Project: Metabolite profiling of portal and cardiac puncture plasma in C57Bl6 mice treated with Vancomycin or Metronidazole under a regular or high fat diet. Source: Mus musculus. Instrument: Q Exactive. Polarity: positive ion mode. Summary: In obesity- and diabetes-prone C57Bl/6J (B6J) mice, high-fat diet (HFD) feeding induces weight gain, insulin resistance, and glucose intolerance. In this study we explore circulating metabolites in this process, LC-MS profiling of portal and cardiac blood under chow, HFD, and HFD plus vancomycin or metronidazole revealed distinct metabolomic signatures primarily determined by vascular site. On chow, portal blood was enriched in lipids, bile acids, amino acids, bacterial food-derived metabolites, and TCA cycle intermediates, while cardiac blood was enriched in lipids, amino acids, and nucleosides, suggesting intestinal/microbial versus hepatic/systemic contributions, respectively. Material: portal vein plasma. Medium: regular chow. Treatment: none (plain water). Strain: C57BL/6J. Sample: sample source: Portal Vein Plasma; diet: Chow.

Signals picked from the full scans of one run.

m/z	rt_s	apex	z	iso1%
532.277	467	3.3e5	-	-
282.117	467	2.9e5	-	-
154.097	468	7.4e5	-	-
150.112	468	5.9e5	-	-
164.127	468	4.0e5	-	-
532.335	468	2.5e5	1	48
710.237	468	1.9e5	-	-
88.039	468	2.2e5	-	-
626.277	468	6.3e5	1	27
181.960	468	6.0e5	-	-
128.106	469	5.0e5	-	-
134.080	469	2.7e5	-	-
246.168	469	2.4e6	1	13
165.987	469	7.8e5	-	-
502.324	469	3.3e5	-	-
610.304	469	2.8e5	1	21
561.292	469	2.6e5	-	-
130.082	469	2.4e5	-	-
146.117	469	2.0e5	-	-
509.340	469	2.6e5	-	-
118.085	470	1.6e6	1	8
560.289	470	1.0e6	-	-
86.096	470	9.3e5	-	-
508.337	470	8.2e5	-	-
602.279	470	6.3e5	-	-
510.389	470	4.2e5	1	35
88.039	470	5.0e5	-	-
318.188	470	2.3e5	-	-
124.082	471	8.3e5	-	-
150.013	471	4.1e5	-	-
423.272	471	3.2e5	2	38
537.294	471	5.4e5	-	-
465.283	471	5.2e5	-	-
766.481	471	4.0e5	-	-
478.324	471	6.7e5	1	37
544.322	471	2.1e5	-	-
599.435	471	1.9e5	-	-
603.282	472	2.3e5	-	-
540.362	472	5.4e5	1	33
765.979	472	3.0e5	-	-
586.305	472	7.6e5	1	27
245.148	472	3.0e5	-	-
465.784	472	2.4e5	-	-
120.101	473	1.4e6	-	-
508.373	473	7.4e5	1	29
116.106	473	7.4e5	-	-
84.911	473	6.4e5	-	-
90.976	473	5.0e5	-	-
580.240	474	3.1e5	1	29
171.184	474	7.9e5	-	-
84.911	475	1.2e6	-	-
146.117	475	2.1e5	-	-
482.321	475	2.7e6	1	27
202.117	475	1.8e6	1	9
86.908	475	4.4e5	-	-
532.277	476	2.4e6	1	25
584.289	476	2.3e5	-	-
697.332	476	1.8e5	1	31
516.303	476	2.0e6	1	27
84.911	476	9.8e5	-	-
520.277	476	9.7e5	1	28
504.303	476	8.1e5	1	31
627.330	476	3.6e5	1	29
645.320	476	2.4e5	1	28
562.323	476	2.0e5	1	34
629.346	476	7.3e5	1	31
492.306	476	2.2e5	-	-
142.947	476	2.1e5	-	-
316.173	476	1.8e5	-	-
120.101	477	1.8e6	-	-
372.049	477	6.1e5	1	10
155.081	477	2.7e5	-	-
535.092	477	1.9e5	1	20
149.992	477	2.0e6	1	3
356.075	477	1.5e6	1	11
165.966	477	9.3e5	1	5
520.313	477	9.1e5	1	32
313.033	477	6.1e5	1	8
329.007	477	4.7e5	1	10
522.354	477	3.3e5	-	-
467.105	477	3.1e5	-	-
578.133	477	2.5e5	1	15
653.346	477	2.1e5	1	34
348.068	477	8.3e5	1	13
245.047	477	8.0e5	1	8
261.020	477	3.8e5	-	-
91.058	477	1.4e6	1	13
504.339	478	1.6e6	1	24
615.367	478	3.7e5	1	32
546.350	478	2.6e5	-	-
120.101	478	2.2e6	1	6
601.316	479	2.7e5	1	24
490.287	479	1.5e6	1	26
506.261	479	1.1e6	1	27
512.332	479	9.0e5	1	27
534.313	479	5.4e5	1	27
132.065	479	4.9e5	-	-
550.287	479	3.7e5	1	23
156.016	479	2.0e5	-	-
131.117	480	4.3e5	1	8
355.279	480	7.3e5	-	-
126.091	480	4.2e5	-	-
474.288	480	3.4e5	2	46
445.285	480	2.9e5	-	-
118.060	480	2.6e5	-	-
487.296	481	3.5e5	2	46
176.010	481	4.7e5	1	10
134.044	481	1.4e6	1	5
160.036	481	3.5e5	1	7
106.086	481	3.2e5	-	-
173.077	481	2.4e5	-	-
304.173	481	5.4e5	1	21
143.153	481	4.8e5	-	-
114.091	482	2.3e6	1	7
270.108	482	5.2e5	1	11
176.028	482	2.3e5	-	-
254.134	482	7.6e5	1	11
133.068	482	5.3e5	1	11
126.091	482	1.6e6	1	10
143.117	483	2.7e6	1	6
334.257	483	4.1e5	-	-
167.633	483	3.3e5	-	-
204.675	483	2.9e5	-	-
233.677	483	2.5e5	2	25
429.243	483	2.0e5	-	-
171.016	483	1.5e6	-	-
192.997	483	4.4e5	-	-
541.817	483	2.1e5	1	28
177.024	483	5.2e5	1	4
233.150	483	2.0e5	-	-
154.047	484	6.0e5	-	-
170.020	484	2.6e5	-	-
259.090	485	2.2e6	1	10
87.055	485	5.7e5	-	-
264.124	485	3.5e5	-	-
152.067	485	2.3e5	-	-
354.136	485	1.9e5	-	-
120.002	485	5.9e5	-	-
478.060	485	5.1e5	1	20
116.033	485	3.7e5	-	-
427.299	485	2.1e5	2	47
134.080	485	1.9e5	-	-
421.038	485	1.1e6	1	15
271.031	485	5.7e5	1	8
786.593	485	1.9e5	1	52
148.096	485	1.9e5	-	-
759.565	485	1.8e5	-	-
131.089	485	1.7e6	1	3
114.065	485	2.0e5	-	-
302.157	485	1.9e5	-	-
383.962	486	6.1e5	-	-
255.057	486	3.1e5	-	-
147.021	486	2.3e5	-	-
454.326	486	2.0e5	1	32
90.054	486	2.1e6	1	4
233.075	486	1.4e6	1	8
84.080	486	4.6e5	-	-
758.562	486	3.8e5	-	-
151.096	486	4.3e5	1	5
256.095	486	2.1e5	1	17
345.014	486	2.0e5	-	-
76.075	487	2.9e6	-	-
231.096	487	3.0e5	1	7
323.999	487	3.0e5	1	13
367.988	487	2.8e6	1	11
302.017	487	1.2e6	1	10
219.132	487	7.9e5	1	8
389.970	487	4.2e5	-	-
164.091	487	4.0e5	1	4
146.080	487	2.7e5	-	-
391.064	487	2.5e5	-	-
241.114	487	2.0e5	-	-
344.011	487	1.9e6	-	-
131.089	487	8.7e5	-	-
691.005	487	3.2e5	1	45
363.033	487	2.3e5	-	-
496.301	487	5.5e5	1	20
176.091	487	3.5e5	1	12
365.993	487	1.9e5	-	-
345.136	488	4.3e5	1	19
195.122	488	5.9e5	-	-
496.802	488	2.8e5	-	-
708.031	488	2.1e5	-	-
182.984	488	5.5e5	-	-
110.026	490	4.2e5	-	-
467.298	490	2.0e5	2	58
203.113	490	2.6e5	-	-
272.206	490	2.0e5	-	-
127.049	491	5.5e5	-	-
509.309	491	1.9e5	2	54
490.080	491	1.8e5	-	-
101.070	491	1.8e6	-	-
245.087	491	2.4e5	-	-
492.075	491	2.1e6	1	26
514.057	491	4.5e5	1	28
131.046	491	3.5e5	-	-
186.028	491	2.3e5	-	-
638.142	491	6.6e5	1	23
241.078	491	2.4e5	-	-
148.073	492	2.0e6	-	-
70.065	492	1.9e6	-	-
247.165	492	1.1e6	-	-
488.164	492	9.2e5	1	33
293.143	492	2.4e5	-	-
660.123	492	2.2e5	-	-
526.119	492	2.1e5	-	-
171.075	492	1.0e6	-	-
168.005	492	4.5e5	-	-
129.065	492	2.0e5	-	-
161.091	492	1.4e6	1	6
219.096	492	1.3e6	1	14
207.013	492	7.3e5	-	-
244.585	492	6.5e5	-	-
170.055	492	4.0e5	-	-
159.075	492	2.1e5	-	-
148.081	492	4.6e5	-	-
337.107	492	3.4e5	-	-
144.065	492	2.2e5	-	-
191.039	493	1.8e6	-	-
167.021	493	1.6e6	-	-
315.125	493	1.1e6	1	17
116.065	493	6.6e5	-	-
149.082	493	2.2e5	-	-
222.987	493	2.1e5	-	-
153.034	493	2.3e5	-	-
542.318	493	2.0e5	-	-
290.132	493	6.9e5	-	-
128.070	493	2.1e5	-	-
534.292	493	1.9e5	-	-
132.101	494	9.7e5	-	-
203.138	494	4.8e5	-	-
461.069	494	4.5e5	-	-
183.073	494	2.7e5	-	-
359.088	494	1.9e5	-	-
126.054	494	2.0e5	-	-
240.100	495	2.6e6	1	17
138.052	495	6.2e5	-	-
231.132	495	3.1e5	-	-
534.313	495	1.8e5	-	-
160.033	495	5.1e5	-	-
146.117	495	9.4e5	1	12
276.178	495	2.7e5	1	11
124.086	495	1.8e5	-	-
360.135	496	2.0e6	1	19
518.315	496	1.1e6	2	40
512.332	496	5.1e5	1	27
140.999	496	3.4e5	-	-
220.018	496	1.2e6	1	9
301.119	496	3.1e5	1	10
114.065	496	2.4e5	-	-
100.111	496	2.1e5	-	-
239.147	496	2.0e5	-	-
398.090	496	1.9e5	-	-
172.058	496	4.3e5	-	-
207.164	496	2.0e5	-	-
217.128	497	1.4e6	1	8
210.057	497	5.3e5	1	15
130.085	497	3.5e5	-	-
139.020	497	1.8e6	1	8
90.054	497	6.5e5	-	-
121.064	497	2.8e5	-	-
169.031	497	1.5e6	-	-
227.083	497	4.4e5	-	-
249.106	497	2.5e5	-	-
202.052	497	2.2e5	-	-
191.101	497	3.0e5	-	-
141.958	499	3.1e5	-	-
148.113	499	2.0e5	-	-
392.254	499	5.3e5	1	22
190.106	499	4.7e5	-	-
90.976	500	2.0e5	-	-
207.205	500	1.2e6	-	-
243.181	500	1.2e6	1	15
293.205	500	3.1e5	-	-
148.059	500	2.2e5	-	-
106.110	501	1.3e6	-	-
199.155	501	2.7e5	-	-
104.103	501	3.0e6	-	-
100.075	501	2.4e5	-	-
365.114	502	7.9e5	1	22
116.106	502	2.8e5	-	-
175.107	502	2.2e5	-	-
540.829	503	7.0e5	2	43
385.289	503	4.8e5	-	-
357.294	503	4.0e5	1	22
173.200	503	3.6e5	-	-
173.077	503	2.1e5	-	-
161.129	504	2.2e5	-	-
240.179	504	2.1e5	-	-
276.142	504	9.9e5	1	12
540.327	504	1.2e6	-	-
140.999	505	3.9e5	-	-
239.147	505	2.5e5	-	-
90.054	505	1.5e6	1	5
297.142	505	4.9e5	-	-
151.096	505	4.5e5	-	-
139.122	505	3.8e5	-	-
131.533	505	2.4e5	-	-
139.987	506	5.8e5	-	-
186.980	506	1.5e6	-	-
145.954	506	3.4e5	-	-
301.100	506	2.8e5	-	-
496.336	506	2.2e5	-	-
126.054	506	2.1e5	-	-
235.091	506	1.9e5	-	-
375.713	506	9.6e5	2	46
678.330	506	6.2e5	1	42
432.168	506	3.2e5	-	-
161.968	506	2.9e5	-	-
118.064	506	2.7e5	-	-
438.176	506	2.6e5	-	-
750.415	506	2.0e5	-	-
128.070	506	2.0e5	-	-
90.054	506	2.4e6	-	-
307.107	506	3.1e5	-	-
104.070	506	1.9e5	-	-
205.081	507	9.6e5	-	-
264.141	507	4.2e5	-	-
111.019	507	3.5e5	-	-
163.122	507	2.6e5	-	-
547.264	507	1.1e6	-	-
176.040	507	6.0e5	-	-
143.958	507	6.0e5	-	-
234.000	507	5.1e5	-	-
525.282	507	4.3e5	1	14
141.982	507	2.8e5	-	-
275.026	507	2.1e5	-	-
152.021	507	2.9e5	-	-
163.964	507	1.9e5	-	-
114.066	508	7.3e5	-	-
145.169	508	3.0e5	-	-
518.314	508	2.7e5	-	-
155.055	508	2.0e5	-	-
180.571	508	4.9e5	-	-
172.058	508	3.3e5	-	-
334.183	508	3.2e5	-	-
188.977	508	2.5e5	-	-
140.995	509	7.3e5	-	-
142.990	509	2.8e5	-	-
123.080	509	2.5e5	-	-
226.010	509	5.9e5	-	-
491.204	509	5.5e5	1	28
190.117	509	4.2e5	-	-
360.135	509	2.9e6	-	-
189.122	510	1.2e6	1	11
257.201	510	7.1e5	2	25
361.138	510	5.6e5	1	10
135.101	510	2.8e5	-	-
228.006	510	2.3e5	-	-
329.152	511	3.8e5	-	-
292.705	511	2.5e5	-	-
113.070	511	2.4e5	-	-
177.099	511	2.2e5	-	-
211.104	511	1.9e5	-	-
102.127	512	2.8e6	-	-
214.058	512	1.2e6	1	8
292.203	512	7.2e5	1	6
220.065	512	2.7e5	-	-
173.077	512	2.4e5	-	-
562.339	512	1.4e6	2	54
146.080	512	6.1e5	1	10
245.074	512	2.8e5	-	-
197.089	512	5.5e5	-	-
132.101	513	3.0e5	1	10
387.305	513	1.9e5	1	22
175.107	513	3.0e6	1	9
102.127	513	2.8e6	-	-
170.078	513	2.4e5	-	-
119.089	514	1.3e6	-	-
144.555	514	2.1e5	-	-
119.089	515	1.7e6	1	2
72.080	515	6.4e5	1	6
119.089	515	1.4e6	1	3
327.111	515	1.1e6	1	18
125.985	515	3.8e5	-	-
288.103	515	3.6e5	1	18
154.066	515	2.6e5	2	24
173.582	516	3.0e6	2	20
343.085	516	1.4e6	1	17
422.208	516	5.7e5	1	21
140.067	516	2.5e5	-	-
609.251	516	2.3e5	1	42
194.095	516	2.0e5	2	22
148.096	516	5.9e5	1	7
272.206	516	1.8e5	-	-
198.086	516	6.9e5	1	10
104.070	517	6.3e5	-	-
262.163	517	1.9e5	-	-
160.096	517	5.6e5	1	10
359.004	517	1.9e5	1	15
355.008	518	5.0e5	1	14
143.153	518	3.6e5	-	-
198.051	518	2.7e5	-	-
221.168	518	1.5e6	2	27
262.126	518	3.1e5	1	11
277.071	518	2.3e6	1	11
584.854	518	8.5e5	-	-
238.043	518	3.7e5	-	-
293.044	519	1.2e6	1	11
246.132	519	7.4e5	1	12
